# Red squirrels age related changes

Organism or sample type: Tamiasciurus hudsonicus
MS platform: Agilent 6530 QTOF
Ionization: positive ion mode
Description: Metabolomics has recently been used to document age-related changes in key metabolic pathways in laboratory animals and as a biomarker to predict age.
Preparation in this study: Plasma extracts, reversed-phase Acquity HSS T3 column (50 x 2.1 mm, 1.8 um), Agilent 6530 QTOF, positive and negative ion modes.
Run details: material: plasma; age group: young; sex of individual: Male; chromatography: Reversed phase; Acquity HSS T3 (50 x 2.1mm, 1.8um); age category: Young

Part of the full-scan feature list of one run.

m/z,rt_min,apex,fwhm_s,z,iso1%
524.373,22.61,1.2e6,3,1,30
543.343,22.61,3.3e4,3,2,61
282.165,22.61,1.9e4,4,-,-
482.328,22.62,4.2e4,2,1,28
536.372,22.62,3.7e4,4,1,31
558.354,22.62,2.2e4,5,1,37
508.377,22.64,1.7e5,3,1,29
530.360,22.64,1.3e5,3,1,32
125.986,22.64,5.4e4,13,1,5
184.985,22.64,2.9e4,14,1,8
353.267,22.65,5.4e4,2,-,-
143.959,22.65,3.6e4,14,-,-
84.960,22.65,2.3e4,13,-,-
282.279,22.65,2.0e4,2,1,27
441.297,22.66,5.2e4,2,-,-
303.232,22.66,4.6e4,4,-,-
281.663,22.67,7.5e4,5,2,30
805.023,22.68,3.4e4,5,2,94
552.330,22.68,3.3e4,6,1,56
524.372,22.69,3.2e6,5,1,31
482.325,22.72,1.2e5,4,1,24
290.649,22.72,2.1e4,5,-,-
552.831,22.72,2.0e4,5,-,-
543.343,22.73,7.8e4,6,2,59
504.306,22.73,2.3e4,3,1,25
305.248,22.74,3.8e4,3,1,21
421.783,22.74,2.4e4,4,2,57
459.808,22.74,2.2e4,2,2,55
546.355,22.75,2.1e6,3,1,30
379.283,22.75,8.7e5,3,1,22
357.300,22.75,6.2e4,3,1,24
339.289,22.75,2.9e4,3,1,19
374.327,22.75,1.9e4,3,1,31
550.389,22.76,3.7e5,3,1,32
544.340,22.76,3.7e4,4,-,-
281.247,22.76,3.5e4,4,1,20
335.255,22.76,3.0e4,5,1,28
572.370,22.77,8.2e5,3,1,31
508.343,22.77,4.2e4,2,1,29
542.324,22.77,2.2e4,4,-,-
599.435,22.78,4.3e4,4,1,45
337.169,22.78,9.9e4,5,1,20
319.195,22.78,7.5e4,5,1,21
325.213,22.79,2.1e4,5,1,22
393.299,22.83,3.7e4,3,-,-
466.331,22.83,8.2e4,3,1,29
184.986,22.83,4.3e4,6,1,7
488.313,22.83,2.3e4,3,-,-
560.371,22.84,1.0e5,4,1,32
125.986,22.84,6.2e4,6,1,5
143.959,22.84,5.0e4,6,-,-
84.960,22.84,2.6e4,6,-,-
145.955,22.84,1.9e4,6,1,10
538.389,22.85,1.2e5,3,1,30
532.375,22.88,2.8e5,2,1,29
510.393,22.88,1.1e5,3,1,30
395.222,22.88,1.0e5,4,1,22
503.372,22.88,9.2e4,3,1,31
732.480,22.88,8.4e4,3,1,41
468.346,22.88,6.7e4,3,-,-
295.195,22.88,4.7e4,4,1,19
336.222,22.88,4.3e4,4,-,-
700.453,22.88,2.8e4,5,-,-
678.471,22.88,2.7e4,3,1,34
354.197,22.88,2.6e4,5,1,25
551.434,22.88,2.5e4,4,-,-
379.219,22.88,2.5e4,4,-,-
490.329,22.88,2.4e4,3,1,38
544.340,22.88,2.4e4,3,-,-
518.325,22.88,2.2e4,3,-,-
844.568,22.88,1.9e4,5,1,53
700.455,22.89,2.2e4,4,-,-
574.388,22.89,1.8e4,3,-,-
431.315,22.90,1.2e5,3,1,26
569.385,22.90,8.1e4,4,1,31
409.331,22.90,2.8e4,2,1,29
453.302,22.90,2.5e4,3,-,-
585.380,22.91,1.1e5,6,1,35
567.371,22.94,6.6e4,7,1,35
583.366,22.96,2.2e5,5,1,33
321.212,22.96,9.9e4,5,1,19
546.358,22.96,6.9e4,3,-,-
327.228,22.96,3.2e4,3,1,19
362.236,22.96,2.6e4,4,-,-
836.548,22.96,2.4e4,3,-,-
703.564,22.96,2.3e4,10,1,50
547.369,22.96,2.3e4,3,-,-
381.298,22.97,1.1e5,3,-,-
603.466,22.97,6.3e4,4,1,39
364.208,22.97,5.0e4,5,1,32
332.293,22.97,3.4e4,3,1,26
310.311,22.97,3.2e4,3,1,26
283.264,22.97,3.0e4,3,1,21
339.185,22.97,2.7e4,5,1,19
518.325,22.97,2.4e4,4,-,-
544.341,22.97,2.3e4,3,-,-
378.205,22.97,2.2e4,6,-,-
625.588,22.97,2.2e4,2,1,45
552.404,22.98,1.4e5,3,1,31
380.211,22.98,1.1e5,5,1,24
381.297,22.98,1.0e5,3,1,27
647.571,22.98,8.0e4,3,1,44
812.543,22.98,6.3e4,3,1,47
828.539,22.98,3.0e4,4,1,46
574.386,22.98,3.4e5,3,1,32
834.533,22.98,3.4e4,4,1,48
293.247,23.01,2.9e4,3,1,20
409.238,23.05,2.6e4,3,1,27
335.257,23.06,2.8e4,4,1,25
419.315,23.06,1.8e4,3,1,28
365.202,23.08,2.2e4,2,1,30
810.528,23.08,2.6e4,4,1,46
347.291,23.09,2.9e4,3,1,23
788.546,23.09,2.4e4,5,1,48
365.246,23.13,2.6e5,3,1,24
343.263,23.13,9.1e4,3,1,24
360.290,23.13,5.3e4,3,1,26
191.108,23.13,1.9e4,3,2,23
413.267,23.13,2.0e5,3,1,26
391.285,23.13,3.3e4,3,1,27
783.575,23.15,5.5e4,3,1,53
763.607,23.16,3.8e5,3,1,48
371.316,23.16,2.5e5,3,1,23
416.373,23.16,2.6e4,3,1,28
393.298,23.17,1.4e6,3,1,24
319.264,23.17,4.8e5,3,1,22
179.109,23.17,5.1e4,3,2,26
287.237,23.17,3.3e4,3,1,22
338.237,23.17,3.0e4,3,2,44
364.263,23.17,1.8e4,3,2,46
341.246,23.18,1.2e5,3,1,23
336.290,23.18,2.3e4,3,1,25
445.330,23.19,9.8e4,3,1,28
295.264,23.21,2.7e5,3,1,20
167.109,23.21,7.5e4,3,2,23
314.237,23.21,5.9e4,3,2,42
263.237,23.21,4.2e4,3,1,20
187.622,23.21,2.6e4,3,2,21
317.245,23.21,2.6e4,3,1,27
397.271,23.22,1.9e4,3,-,-
423.253,23.23,8.1e4,5,1,26
840.573,23.23,3.7e4,3,1,48
364.252,23.23,3.0e4,4,-,-
407.306,23.23,2.2e4,5,1,24
323.227,23.24,4.6e4,4,1,19
836.544,23.24,3.2e4,3,1,50
364.254,23.24,3.2e4,5,-,-
407.250,23.24,2.9e4,4,1,36
382.227,23.24,2.3e4,4,1,26
812.542,23.24,2.0e4,3,1,45
796.547,23.25,2.8e4,4,1,48
457.329,23.28,2.3e4,3,1,31
360.325,23.30,3.0e5,3,1,23
338.343,23.30,2.0e5,3,1,22
580.435,23.31,8.1e4,4,1,32
602.417,23.32,4.8e4,3,1,36
367.261,23.35,7.8e4,3,1,25
345.279,23.35,2.5e4,3,1,25
321.279,23.37,6.5e4,3,1,24
816.577,23.39,3.9e4,5,1,48
175.622,23.40,4.6e4,3,2,23
933.718,23.46,2.2e4,4,1,59
441.299,23.48,3.6e4,9,1,29
168.117,23.49,4.1e4,4,2,20
188.630,23.49,4.0e4,4,2,25
297.279,23.50,9.7e4,3,1,19
316.253,23.50,3.0e4,3,2,45
816.577,23.50,2.7e4,4,-,-
594.449,23.50,2.0e4,3,1,34
718.504,23.51,2.3e4,3,-,-
541.353,23.52,2.2e4,4,1,34
525.360,23.53,2.3e4,3,1,29
140.995,23.57,1.9e4,40,-,-
125.986,23.58,8.8e4,41,-,-
933.717,23.58,2.3e4,15,1,60
143.959,23.58,6.3e4,41,-,-
485.362,23.61,4.2e5,3,1,30
445.370,23.61,1.6e5,3,1,31
947.733,23.61,4.7e4,3,1,63
802.597,23.63,4.1e4,4,1,50
824.578,23.64,4.0e4,4,1,51
675.544,23.66,5.8e4,4,1,42
697.526,23.67,3.7e4,3,1,42
168.982,23.68,4.5e4,56,-,-
84.960,23.70,3.7e4,41,-,-
608.466,23.71,4.4e4,4,1,36
555.370,23.71,3.0e4,3,1,37
630.447,23.71,2.6e4,4,1,38
145.955,23.71,2.5e4,41,-,-
539.376,23.72,2.3e4,3,1,33
186.981,23.72,2.3e4,40,-,-
99.969,23.73,2.1e4,41,-,-
723.544,23.76,8.5e4,4,1,45
370.257,23.76,3.0e4,4,2,46
701.560,23.77,1.5e5,4,1,42
641.407,23.78,6.1e4,3,1,37
497.364,23.78,5.6e4,4,1,32
822.562,23.78,2.0e4,10,1,48
796.543,23.79,2.0e4,3,1,46
721.585,23.80,4.4e4,4,1,44
743.567,23.80,2.5e4,5,1,46
774.563,23.80,1.9e4,4,1,56
184.985,23.82,5.5e4,40,-,-
711.543,23.86,1.9e5,3,1,42
364.257,23.86,2.4e4,4,2,44
689.561,23.87,3.0e5,4,1,42
719.569,23.88,2.4e4,4,1,45
469.366,23.89,2.7e5,3,1,31
569.385,23.90,1.2e6,3,1,35
429.374,23.90,2.0e5,3,1,30
592.461,23.90,2.6e4,3,1,38
620.492,23.90,1.9e4,3,1,40
564.430,23.91,2.2e5,3,1,34
754.538,23.91,4.7e4,4,1,46
566.420,23.91,3.1e4,3,-,-
293.179,23.91,2.6e4,5,2,36
547.405,23.92,3.4e5,4,1,33
839.569,23.92,1.9e4,3,2,101
831.573,23.93,2.4e4,3,2,99
553.391,23.93,1.4e6,5,1,35
823.576,23.93,2.6e4,3,2,107
604.498,23.93,2.5e4,7,1,41
531.410,23.94,1.1e6,4,1,34
815.579,23.94,2.8e4,3,2,107
558.379,23.94,1.9e4,4,2,53
730.540,23.96,2.0e5,4,1,45
285.182,23.97,4.4e4,5,2,34
780.554,23.98,9.1e4,8,1,48
804.555,23.98,3.4e4,5,1,46
576.466,23.98,2.8e4,8,1,39
99.969,24.01,2.1e4,7,-,-
125.986,24.02,8.1e4,7,-,-
145.955,24.02,2.3e4,7,-,-
143.959,24.03,5.9e4,7,-,-
184.985,24.03,5.0e4,7,1,7
168.982,24.03,4.1e4,7,1,17
802.540,24.04,5.4e4,4,1,47
778.537,24.05,9.0e4,3,1,45
397.755,24.05,2.0e4,4,2,48
756.555,24.07,1.7e5,6,1,45
703.577,24.09,1.5e6,5,1,45
722.547,24.09,3.7e4,5,2,84
400.765,24.10,2.2e4,6,2,50
725.559,24.11,2.6e5,6,1,43
371.265,24.12,7.8e4,6,2,48
830.567,24.13,4.2e4,6,1,50
790.538,24.14,2.4e4,3,1,51
768.555,24.15,5.2e4,3,1,48
828.554,24.16,1.9e5,3,1,51
422.762,24.16,4.0e4,3,2,54
706.546,24.16,2.7e4,3,1,42
806.571,24.17,5.1e5,4,1,51
766.536,24.18,4.6e4,3,1,48
744.554,24.18,1.7e5,4,1,44
782.570,24.22,1.4e6,5,1,51
801.543,24.23,2.6e4,5,2,101
804.553,24.23,3.2e5,7,1,47
729.591,24.24,6.3e4,4,1,44
410.762,24.24,6.0e4,7,2,48
84.960,24.27,2.4e4,10,-,-
125.986,24.28,6.0e4,9,-,-
184.985,24.28,3.9e4,9,-,-
143.959,24.28,4.4e4,9,-,-
168.982,24.28,3.0e4,9,1,19
732.555,24.29,2.2e5,4,1,43
754.536,24.29,9.8e4,4,1,45
385.754,24.29,2.3e4,4,2,46
705.591,24.31,1.6e5,4,1,42
770.569,24.31,6.2e4,5,1,50
727.572,24.31,4.3e4,3,1,48
792.551,24.31,2.6e4,5,1,47
422.762,24.33,4.8e4,5,2,54
806.570,24.34,7.7e5,4,1,52
828.553,24.34,2.4e5,4,1,52
717.591,24.36,8.5e4,3,1,44
832.583,24.36,2.6e4,5,1,57
410.762,24.38,4.3e4,3,2,53
804.552,24.38,2.5e5,3,1,50
801.539,24.38,2.0e4,3,2,95
782.570,24.39,1.5e6,4,1,51
758.571,24.49,1.7e6,7,1,48
780.553,24.51,2.1e5,4,1,45
398.762,24.51,3.0e4,4,2,53
830.569,24.53,1.2e5,3,1,51
808.587,24.54,8.4e5,4,1,53
746.571,24.55,6.3e4,4,1,47
742.539,24.63,3.7e4,4,1,46
411.769,24.64,3.2e4,4,2,53
784.587,24.68,1.9e6,11,1,51
731.607,24.68,2.3e5,5,1,47
808.586,24.69,5.0e5,4,1,48
753.588,24.69,3.0e4,5,1,51
806.568,24.70,3.0e5,8,1,48
369.352,24.70,1.9e5,5,1,28
766.574,24.70,9.4e4,4,1,45
830.567,24.70,6.7e4,4,1,51
788.567,24.70,1.9e4,3,1,47
834.600,24.72,9.4e4,4,1,51
818.568,24.72,6.3e4,4,1,51
796.586,24.73,4.5e5,4,1,49
756.554,24.73,6.5e4,4,1,46
724.527,24.73,3.2e4,4,1,48
734.571,24.73,4.2e5,4,1,44
792.588,24.73,3.3e4,4,1,53
742.572,24.74,2.4e4,4,1,45
772.586,24.78,7.5e5,5,1,48
794.568,24.78,1.6e5,5,1,48
405.769,24.78,2.8e4,5,2,50
810.602,24.82,3.8e5,7,1,49
832.583,24.82,9.2e4,5,1,48
125.986,24.82,3.7e4,8,1,6
184.985,24.82,2.0e4,7,1,7
424.777,24.82,1.8e4,5,2,48
790.571,24.83,2.5e4,3,1,57
143.959,24.83,2.2e4,7,-,-
768.590,24.83,1.1e5,4,1,47
399.770,24.84,2.8e4,3,2,49
757.624,24.84,2.0e4,2,-,-
744.591,24.86,3.2e4,7,1,47
760.587,24.93,1.7e6,8,1,48
782.569,24.94,2.4e5,5,1,46
779.557,24.94,2.0e4,5,2,96
399.770,24.95,4.2e4,5,2,46
794.606,24.98,1.8e5,4,1,51
816.584,24.98,4.4e4,4,1,54
834.601,24.98,3.6e5,4,1,52
856.582,24.98,8.9e4,4,1,55
143.959,24.98,2.1e4,6,-,-
436.778,24.98,1.8e4,4,2,51
125.986,24.99,3.5e4,6,-,-
798.600,25.01,3.4e4,5,1,49
792.575,25.01,2.7e4,4,1,53
745.619,25.01,2.2e4,4,1,47
770.606,25.02,6.9e4,4,1,49
412.778,25.02,2.6e4,4,2,50
808.585,25.03,1.6e5,3,1,50
832.584,25.07,5.0e4,5,1,56
810.603,25.08,8.5e5,4,1,52
786.603,25.19,1.6e6,7,1,51
744.557,25.20,5.1e4,4,1,46
808.584,25.22,2.5e5,7,1,48
810.599,25.22,1.2e5,6,1,43
805.572,25.22,1.9e4,6,2,95
836.615,25.24,7.8e4,5,1,51
412.777,25.24,4.2e4,9,2,51
774.602,25.29,3.2e5,6,1,48
758.597,25.29,1.9e4,6,1,49
796.587,25.29,9.1e4,6,1,48
406.777,25.30,2.0e4,6,2,51
818.601,25.34,1.9e4,7,1,53
184.985,25.35,3.5e4,28,-,-
776.565,25.38,4.0e4,3,1,50
768.589,25.39,4.7e4,5,1,45
746.607,25.39,1.5e5,5,1,46
425.785,25.41,3.9e4,10,2,59
834.600,25.42,2.1e5,10,1,51
781.618,25.42,1.9e4,6,1,57
812.618,25.43,7.9e5,8,1,52
759.638,25.43,1.1e5,6,1,51
836.615,25.46,1.5e5,6,1,46
858.599,25.46,3.3e4,6,1,58
794.605,25.47,3.9e4,6,1,53
752.560,25.51,1.1e5,5,1,48
774.547,25.51,3.7e4,4,1,46
824.617,25.53,3.5e4,7,1,54
762.602,25.54,1.3e5,6,1,46
820.620,25.54,1.9e4,6,1,56
784.584,25.54,5.3e4,5,-,-
770.605,25.55,2.5e4,6,1,51
778.575,25.57,2.0e4,5,1,50
728.560,25.59,1.1e5,5,1,44
800.617,25.59,1.8e5,5,1,49
822.603,25.59,7.3e4,6,1,48
750.542,25.59,3.8e4,5,1,45
84.960,25.60,2.8e4,25,-,-
125.986,25.63,7.2e4,26,-,-
168.982,25.63,3.0e4,26,1,17
143.959,25.64,4.1e4,27,-,-
818.602,25.65,5.5e4,4,1,55
796.622,25.66,1.4e5,4,1,50
414.287,25.69,2.3e4,13,-,-
810.600,25.69,2.5e5,13,1,51
754.575,25.69,3.3e4,5,1,47
807.589,25.70,2.0e4,10,2,97
788.618,25.73,1.5e6,8,1,51
772.623,25.74,9.5e4,7,1,48
746.571,25.77,2.2e4,6,1,44
730.575,25.79,8.0e4,5,1,44
413.785,25.79,4.6e4,13,1,18
752.556,25.80,2.1e4,5,1,46
812.645,25.82,4.9e4,4,1,25
833.649,25.84,2.1e4,5,1,58
773.650,25.93,2.8e4,7,1,48
615.497,25.95,3.0e4,5,1,43
814.633,25.99,2.0e5,15,1,51
836.615,25.99,1.4e5,15,1,52
426.793,25.99,2.3e4,16,2,49
838.627,26.02,3.5e4,11,1,39
143.959,26.06,4.6e4,195,-,-
665.513,26.09,2.1e4,7,1,46
